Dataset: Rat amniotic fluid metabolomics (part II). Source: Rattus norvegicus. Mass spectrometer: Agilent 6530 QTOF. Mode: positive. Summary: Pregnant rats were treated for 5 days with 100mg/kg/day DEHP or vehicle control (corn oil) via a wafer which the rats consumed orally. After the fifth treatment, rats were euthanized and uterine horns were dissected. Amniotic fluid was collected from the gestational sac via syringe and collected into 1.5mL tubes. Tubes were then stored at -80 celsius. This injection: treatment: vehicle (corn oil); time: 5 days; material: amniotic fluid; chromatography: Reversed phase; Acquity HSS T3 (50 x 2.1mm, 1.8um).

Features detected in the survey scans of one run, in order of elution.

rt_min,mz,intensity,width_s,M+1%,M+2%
25.64,838.630,5.2e3,7,55,26
25.64,339.186,3.0e3,5,-,-
25.64,862.595,2.7e3,5,-,-
25.64,158.994,2.3e3,5,-,-
25.64,880.557,2.2e3,8,57,-
25.65,860.613,1.1e4,7,54,-
25.66,438.794,3.3e3,7,58,-
25.68,844.618,6.2e3,6,58,29
25.68,822.629,4.8e3,8,45,-
25.68,822.118,2.7e3,5,58,-
25.69,430.796,2.2e3,7,57,-
25.70,434.297,5.8e3,6,63,-
25.70,895.619,3.6e3,7,65,27
25.70,783.631,3.6e3,5,-,-
25.70,891.602,3.2e3,5,70,68
25.70,784.603,3.0e3,3,-,-
25.70,831.132,2.8e3,5,81,-
25.70,885.605,2.3e3,7,88,-
25.70,902.671,2.3e3,3,-,-
25.71,435.296,3.3e3,5,68,-
25.71,830.636,3.0e3,5,87,-
25.72,467.288,3.4e3,8,58,-
25.72,158.997,2.3e3,5,-,-
25.73,167.065,4.9e3,5,-,-
25.74,666.574,4.0e3,7,57,-
25.75,725.550,2.9e3,14,56,-
25.76,739.532,2.6e3,8,50,27
25.77,185.108,4.2e3,13,-,-
25.78,290.935,2.4e3,6,-,-
25.79,316.234,4.0e3,6,36,-
25.80,857.747,2.3e3,45,-,-
25.82,304.989,2.2e3,5,-,-
25.84,295.196,2.5e3,4,-,-
25.84,855.741,1.0e4,79,-,-
25.84,139.987,4.2e3,287,-,-
25.84,697.582,2.4e3,35,-,-
25.86,158.995,2.6e3,33,-,-
25.86,304.949,2.3e3,12,-,-
25.88,426.797,3.3e3,10,-,-
25.88,290.930,2.1e3,9,-,-
25.90,814.634,3.0e3,13,56,-
25.90,158.997,2.4e3,6,-,-
25.91,185.111,4.7e3,44,-,-
25.91,341.241,3.0e3,6,49,-
25.91,688.576,2.2e3,6,-,-
25.93,127.957,9.1e3,28,-,-
25.94,715.529,9.9e3,6,47,18
25.94,146.957,2.6e3,92,-,-
25.94,419.310,2.9e3,9,-,-
25.94,411.810,2.6e3,6,57,-
25.95,214.985,2.5e3,26,-,-
25.95,799.669,2.5e3,8,53,-
25.96,603.501,3.3e3,6,45,23
25.98,229.943,2.8e3,8,-,-
25.99,587.548,3.2e3,5,38,-
25.99,305.018,2.4e3,5,-,-
25.99,229.939,2.4e3,19,-,-
26.01,616.564,6.6e3,5,44,11
26.01,329.242,3.6e3,6,-,-
26.01,644.515,2.1e3,14,-,-
26.02,295.197,2.6e3,12,-,-
26.03,619.504,2.7e3,4,-,-
26.03,117.956,2.5e3,34,-,-
26.04,182.971,3.6e3,10,-,-
26.05,691.529,7.5e3,7,-,-
26.05,272.946,3.9e3,57,-,-
26.05,692.551,3.7e3,5,45,-
26.07,167.067,5.7e3,15,-,-
26.07,147.952,3.8e3,4,-,-
26.07,384.766,3.1e3,7,-,-
26.07,810.672,2.6e3,4,-,-
26.08,424.817,4.0e3,6,75,-
26.08,730.576,2.8e3,7,53,-
26.09,409.773,5.5e3,6,50,-
26.09,929.778,2.3e3,6,-,-
26.09,780.591,5.2e3,7,52,24
26.13,127.962,9.6e3,4,-,-
26.13,748.622,2.7e3,9,49,-
26.14,426.319,5.3e3,8,62,-
26.14,270.934,2.7e3,38,-,-
26.14,908.764,2.1e3,45,-,-
26.14,813.683,4.5e3,10,57,23
26.14,901.728,3.0e3,48,67,-
26.15,205.985,2.2e3,5,-,-
26.18,304.260,2.6e3,29,-,-
26.18,178.949,2.5e3,21,-,-
26.19,336.224,2.5e3,25,-,-
26.20,182.970,4.0e3,42,-,-
26.22,309.210,2.8e3,13,-,-
26.23,360.324,3.6e3,43,-,-
26.23,629.513,2.4e3,9,51,-
26.24,229.940,2.7e3,14,-,-
26.25,127.956,9.0e3,5,-,-
26.25,167.064,5.4e3,24,-,-
26.25,885.674,4.3e3,30,60,-
26.25,649.452,3.2e3,5,-,-
26.25,639.407,2.7e3,5,35,-
26.25,595.383,2.6e3,4,48,-
26.25,551.356,2.4e3,4,-,-
26.25,323.226,2.3e3,8,-,-
26.27,127.982,6.6e3,3,-,-
26.28,929.766,2.7e3,36,-,-
26.29,517.370,3.7e3,4,-,-
26.29,561.401,3.5e3,6,-,-
26.29,178.949,2.4e3,4,-,-
26.29,473.347,2.3e3,6,-,-
26.30,295.193,2.7e3,13,-,-
26.31,295.196,2.5e3,7,-,-
26.32,127.980,5.8e3,3,-,-
26.32,133.971,2.1e3,5,-,-
26.33,305.018,2.5e3,34,-,-
26.34,214.985,2.3e3,14,-,-
26.35,414.314,4.6e3,8,-,-
26.35,871.626,2.4e3,7,51,-
26.35,144.976,4.0e3,6,-,-
26.35,455.288,3.9e3,8,53,-
26.35,442.811,2.4e3,4,50,-
26.36,741.547,3.1e3,8,62,-
26.36,92.967,2.8e3,148,-,-
26.36,886.680,2.5e3,4,-,-
26.36,158.995,2.5e3,8,-,-
26.37,929.779,2.1e3,5,-,-
26.38,642.527,8.7e3,6,-,-
26.38,128.982,2.2e3,7,-,-
26.40,182.971,4.2e3,20,-,-
26.40,668.531,2.4e3,4,-,-
26.40,643.539,2.2e3,8,-,-
26.40,205.988,2.1e3,103,-,-
26.40,295.193,2.3e3,5,-,-
26.42,309.207,2.6e3,10,-,-
26.46,812.615,4.7e3,7,-,-
26.47,127.980,5.9e3,7,-,-
26.48,435.306,8.5e3,7,53,-
26.48,897.637,5.3e3,7,53,-
26.48,436.306,4.7e3,7,55,-
26.48,887.620,3.4e3,6,70,57
26.48,908.602,3.1e3,7,78,45
26.48,463.281,2.7e3,7,-,-
26.48,989.599,2.4e3,7,78,41
26.49,893.627,5.5e3,6,69,61
26.49,468.296,5.0e3,9,57,-
26.49,832.653,4.7e3,6,98,-
26.49,834.672,2.4e3,5,-,-
26.52,820.666,5.2e3,6,55,26
26.53,144.065,3.0e3,5,-,-
26.53,646.611,2.7e3,6,48,-
26.55,127.962,8.8e3,4,-,-
26.55,117.956,2.4e3,14,-,-
26.56,605.429,4.3e3,4,-,-
26.56,640.588,3.9e3,6,52,-
26.56,561.399,3.8e3,3,-,-
26.56,517.372,3.5e3,3,-,-
26.56,693.478,3.1e3,3,-,-
26.56,473.343,2.9e3,4,-,-
26.56,595.383,2.4e3,3,-,-
26.57,577.520,2.5e3,7,-,-
26.58,317.241,4.7e3,6,45,-
26.60,147.955,3.8e3,9,-,-
26.60,309.210,2.4e3,8,-,-
26.61,717.546,3.5e3,10,53,-
26.61,295.195,2.2e3,8,-,-
26.62,144.980,4.7e3,38,-,-
26.64,127.957,8.2e3,6,-,-
26.64,229.943,2.7e3,22,-,-
26.65,144.977,3.8e3,5,-,-
26.68,691.530,5.6e3,7,-,-
26.68,158.997,2.5e3,16,-,-
26.69,669.553,3.5e3,11,34,-
26.69,304.261,2.4e3,12,-,-
26.70,692.534,2.7e3,7,-,-
26.70,170.990,2.2e3,29,-,-
26.71,147.953,3.7e3,3,-,-
26.73,270.934,2.5e3,30,-,-
26.73,850.675,2.2e3,6,-,-
26.74,851.707,2.3e3,18,-,-
26.75,144.065,2.8e3,7,-,-
26.75,900.714,2.9e3,10,-,-
26.76,309.210,2.9e3,42,-,-
26.78,949.726,5.3e3,50,-,-
26.78,899.711,3.9e3,48,-,-
26.78,214.984,2.3e3,21,-,-
26.79,336.222,2.5e3,18,-,-
26.80,117.955,2.7e3,6,-,-
26.83,127.957,9.3e3,5,-,-
26.83,127.982,6.6e3,5,-,-
26.83,605.427,4.2e3,2,-,-
26.83,517.371,3.5e3,2,-,-
26.83,473.345,3.1e3,4,-,-
26.83,639.407,2.4e3,3,-,-
26.83,551.355,2.3e3,4,-,-
26.83,595.381,2.1e3,4,-,-
26.84,561.399,4.2e3,3,-,-
26.84,143.028,2.8e3,3,-,-
26.85,270.938,2.2e3,6,-,-
26.86,763.178,3.9e3,6,71,62
26.86,649.514,3.0e3,10,42,-
26.87,330.251,4.8e3,7,49,-
26.88,414.317,2.5e3,3,55,-
26.88,789.684,2.3e3,8,63,-
26.89,693.543,9.1e3,8,49,-
26.89,414.320,2.3e3,10,-,-
26.89,683.503,2.2e3,8,59,-
26.89,128.976,2.2e3,7,-,-
26.90,342.251,4.2e3,6,41,-
26.91,147.956,3.6e3,24,-,-
26.91,290.936,2.2e3,7,-,-
26.94,128.982,2.4e3,5,-,-
26.95,182.973,3.2e3,5,-,-
26.95,214.982,2.2e3,4,-,-
26.96,143.027,2.7e3,6,-,-
26.97,117.958,2.3e3,11,-,-
26.98,127.957,9.3e3,12,-,-
27.00,128.985,2.3e3,4,-,-
27.00,801.689,4.9e3,6,53,-
27.01,801.684,4.7e3,10,56,-
27.01,950.729,3.6e3,48,-,-
27.01,670.601,2.5e3,7,-,-
27.02,711.568,3.1e3,42,67,-
27.02,823.668,2.4e3,8,57,-
27.03,420.319,7.6e3,10,51,-
27.03,900.719,2.6e3,46,-,-
27.03,625.516,2.2e3,5,-,-
27.04,815.699,4.3e3,10,62,21
27.04,837.683,2.1e3,8,54,-
27.05,427.327,6.5e3,10,64,-
27.09,158.998,2.3e3,9,-,-
27.10,561.397,7.6e3,3,-,-
27.10,605.421,7.0e3,3,-,-
27.10,473.342,5.0e3,3,-,-
27.10,595.381,3.7e3,4,-,-
27.10,639.407,3.1e3,3,-,-
27.10,551.355,2.7e3,4,-,-
27.10,683.431,2.4e3,3,-,-
27.10,507.330,2.2e3,3,-,-
27.10,127.962,8.6e3,6,-,-
27.10,143.030,3.5e3,4,-,-
27.10,517.374,2.9e3,4,-,-
27.11,143.026,2.8e3,9,-,-
27.12,693.542,6.7e3,9,48,-
27.12,185.111,4.7e3,157,-,-
27.16,147.954,3.6e3,10,-,-
27.16,323.230,2.1e3,19,-,-
27.17,305.017,2.9e3,9,-,-
27.20,425.825,2.6e3,7,-,-
27.20,426.323,2.4e3,8,51,-
27.20,178.952,2.3e3,5,-,-
27.20,146.958,2.2e3,52,-,-
27.22,295.195,3.2e3,26,-,-
27.23,143.029,3.1e3,7,-,-
27.23,144.065,2.9e3,6,-,-
27.25,127.979,6.1e3,13,-,-
27.25,605.429,2.7e3,3,-,-
27.25,697.589,2.3e3,58,-,-
27.25,517.374,2.7e3,3,-,-
27.25,214.986,2.3e3,7,-,-
27.26,182.970,3.9e3,38,-,-
27.26,272.947,3.8e3,61,30,-
27.27,851.708,2.8e3,26,-,-
27.28,144.981,3.8e3,4,-,-
27.28,147.956,3.6e3,17,-,-
27.28,670.558,2.6e3,11,-,-
27.28,117.959,2.3e3,4,-,-
27.30,651.533,3.6e3,7,53,-
27.30,305.018,2.5e3,10,-,-
27.30,929.760,2.8e3,96,-,-
27.33,369.353,4.0e3,70,-,-
27.34,644.596,1.4e4,7,51,14
27.35,229.945,2.6e3,9,-,-
27.35,851.709,2.6e3,47,-,-
27.36,127.981,5.9e3,4,-,-
27.36,182.967,3.7e3,6,-,-
27.37,214.985,2.2e3,9,-,-
27.40,270.935,2.4e3,26,-,-
27.40,295.196,3.2e3,31,-,-
27.42,644.498,2.1e3,5,-,-
27.43,158.995,3.0e3,39,-,-
27.43,144.066,2.8e3,10,-,-
27.43,561.403,2.4e3,12,38,-
27.43,393.298,2.2e3,54,30,-
27.43,556.442,2.1e3,7,30,-
27.44,605.423,2.5e3,10,-,-
27.45,719.560,3.9e3,9,46,-
27.47,182.972,3.8e3,21,-,-
27.47,117.956,2.8e3,52,-,-
27.48,155.128,2.3e3,113,-,-
27.52,343.792,4.0e3,8,62,-
27.54,693.543,2.8e3,5,59,-
27.54,178.953,2.2e3,7,-,-
27.54,630.621,2.2e3,8,55,-
27.55,127.956,8.7e3,31,-,-
27.55,648.631,4.1e3,8,52,14
27.55,669.552,7.5e3,27,-,-
27.58,147.955,3.2e3,4,-,-
27.58,128.980,2.3e3,6,-,-
27.58,170.990,2.2e3,17,-,-
27.61,214.984,2.5e3,11,-,-
27.65,147.951,3.9e3,4,-,-
27.65,270.936,2.6e3,52,-,-
27.65,178.949,2.3e3,19,-,-
27.65,897.707,2.4e3,38,-,-
27.67,901.726,8.6e3,63,68,-
27.67,144.065,2.7e3,8,-,-
27.69,128.979,2.3e3,12,-,-
27.69,323.228,2.2e3,20,-,-
27.70,127.980,5.7e3,3,-,-
27.70,309.209,3.1e3,34,-,-
27.75,561.397,3.3e3,2,-,-
27.75,605.421,2.9e3,3,-,-
27.75,517.371,2.4e3,3,-,-
27.75,737.503,2.4e3,5,-,-
27.75,143.029,4.8e3,9,-,-
27.75,551.354,2.2e3,3,-,-
27.77,144.065,2.6e3,6,-,-
27.79,127.957,8.4e3,16,-,-
27.79,295.191,2.7e3,4,-,-
27.80,815.699,1.4e4,12,56,19
27.80,837.681,7.5e3,9,57,21
27.80,899.691,2.4e3,9,58,-
27.80,309.206,2.3e3,3,-,-
27.81,144.979,4.3e3,71,-,-
27.81,469.305,2.5e3,11,-,-
27.82,427.828,9.4e3,13,36,-
27.83,147.955,3.5e3,26,-,-
27.87,670.606,8.3e3,9,-,-
27.87,188.976,4.2e3,46,-,-
27.87,899.709,2.3e3,30,-,-
27.90,127.981,5.8e3,11,-,-
27.90,272.950,3.2e3,4,-,-
27.91,128.980,2.2e3,5,-,-
27.93,603.534,2.2e3,8,43,-
27.93,696.587,2.1e3,24,-,-
27.95,167.065,5.9e3,123,-,-
27.95,448.356,2.8e3,9,-,-
27.95,672.586,2.9e3,15,-,-
27.95,305.018,2.5e3,12,-,-
27.97,117.957,2.9e3,11,-,-
28.01,185.109,3.9e3,7,-,-
28.04,128.980,2.3e3,7,-,-
28.04,448.860,2.2e3,8,-,-
28.05,143.029,3.3e3,12,-,-
28.07,127.980,6.0e3,4,-,-
28.07,895.719,5.3e3,94,-,-
28.08,127.955,8.2e3,4,-,-
28.10,688.622,2.2e3,4,-,-
28.10,182.968,3.4e3,6,-,-
28.13,128.983,2.2e3,6,-,-
28.15,127.980,5.8e3,6,-,-
28.16,214.984,2.2e3,60,-,-
28.17,672.615,4.7e3,5,52,15
28.17,178.949,2.1e3,30,-,-
28.20,695.564,7.3e3,11,48,-
28.20,658.614,3.4e3,9,57,18
28.21,925.726,4.8e3,50,-,-
28.23,147.953,3.3e3,17,-,-
28.24,272.947,3.5e3,43,-,-
28.25,146.957,2.1e3,13,-,-
28.26,902.766,2.7e3,24,-,-
28.28,926.731,3.2e3,49,-,-
28.29,603.534,5.4e3,8,43,-
28.30,143.029,3.1e3,16,-,-
28.30,127.981,5.9e3,13,-,-
28.32,882.751,4.6e3,82,-,-
28.32,295.195,3.1e3,62,-,-
28.34,127.956,8.3e3,26,-,-
28.35,169.083,2.1e3,5,-,-
28.36,927.738,2.7e3,53,-,-
28.37,305.019,2.3e3,13,-,-
28.39,875.725,2.8e3,46,-,-
28.39,448.858,2.6e3,51,-,-
28.40,144.065,2.4e3,3,-,-
28.40,128.982,2.5e3,20,-,-
28.40,323.229,2.2e3,25,-,-
28.41,896.724,2.9e3,89,-,-
28.41,309.213,2.6e3,5,-,-
28.42,448.356,4.0e3,56,-,-
28.47,147.956,3.2e3,11,-,-
28.48,146.959,2.2e3,12,-,-
28.53,693.558,8.9e3,60,52,-
28.53,169.080,2.2e3,3,-,-
28.54,144.065,2.6e3,10,-,-
28.55,672.580,2.9e3,35,-,-
28.56,117.959,2.4e3,6,-,-
28.58,144.980,4.3e3,86,-,-
28.59,127.965,7.7e3,3,-,-
28.65,305.018,2.2e3,7,-,-
28.68,182.973,3.3e3,21,-,-
28.69,295.193,3.6e3,7,-,-
28.72,147.957,3.1e3,6,-,-
28.73,127.980,6.0e3,34,-,-
28.75,167.065,5.7e3,14,-,-
28.76,719.575,6.2e3,70,-,-
28.76,144.065,2.6e3,19,-,-
28.79,147.952,2.7e3,13,-,-
28.81,143.030,3.5e3,34,-,-
28.84,672.594,2.6e3,6,-,-
28.85,305.017,2.7e3,4,-,-
28.89,854.729,1.1e4,67,-,-
28.89,117.956,2.9e3,91,-,-
28.89,178.949,2.1e3,51,-,-
28.94,185.990,3.8e3,34,-,-
